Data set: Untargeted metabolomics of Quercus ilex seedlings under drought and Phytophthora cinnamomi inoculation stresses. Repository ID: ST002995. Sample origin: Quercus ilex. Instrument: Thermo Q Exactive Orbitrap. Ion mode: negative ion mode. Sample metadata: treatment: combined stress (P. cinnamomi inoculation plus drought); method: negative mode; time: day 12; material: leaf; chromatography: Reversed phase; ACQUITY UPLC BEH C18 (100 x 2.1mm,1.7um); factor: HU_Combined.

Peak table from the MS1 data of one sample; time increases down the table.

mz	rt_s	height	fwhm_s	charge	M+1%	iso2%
791.2773	389	1.6e6	3	1	47	15
489.2682	389	1.4e6	3	-	-	-
521.2239	389	8.3e5	5	1	27	23
468.2326	390	5.1e6	3	1	26	3
354.2396	390	2.1e6	3	1	18	-
539.2343	390	8.3e5	3	1	35	-
80.3908	390	4.1e6	2	-	-	-
631.2607	390	8.3e5	3	-	-	-
80.3910	390	6.6e6	3	-	-	-
859.4770	390	1.0e6	4	-	-	-
517.1915	390	9.2e5	3	1	45	-
181.0506	391	3.4e6	3	1	13	-
80.5035	391	2.9e6	3	-	-	-
80.5021	391	1.8e6	3	-	-	-
677.4937	391	2.4e6	3	1	45	13
789.4806	391	1.3e6	4	1	50	-
843.4623	391	7.8e5	3	1	42	-
795.4329	391	4.1e6	4	1	53	18
91.0036	391	5.4e6	5	-	-	-
740.4925	391	3.3e6	4	1	46	-
475.1611	391	9.0e5	3	1	27	-
535.2397	391	7.9e5	3	-	-	-
809.4485	392	6.0e6	5	1	52	19
965.6539	392	1.5e6	2	1	54	19
183.1025	392	6.3e6	3	1	11	-
152.9780	392	2.1e6	105	-	-	-
309.1318	393	5.1e6	3	1	15	-
385.1268	393	2.0e6	3	1	15	-
377.1192	393	9.1e5	3	1	23	-
633.2553	393	7.7e5	3	1	46	-
679.2602	393	7.6e5	3	1	30	-
379.1972	393	4.6e6	3	1	20	4
577.2491	393	1.4e6	3	1	30	-
627.1353	393	1.2e6	3	1	39	-
347.1709	393	7.5e5	4	-	-	-
447.1856	393	1.1e6	3	1	20	-
645.2763	394	7.0e6	3	1	34	9
537.1798	394	2.5e6	3	1	25	8
549.2551	394	1.5e6	3	1	28	-
497.2027	394	7.2e5	4	-	-	-
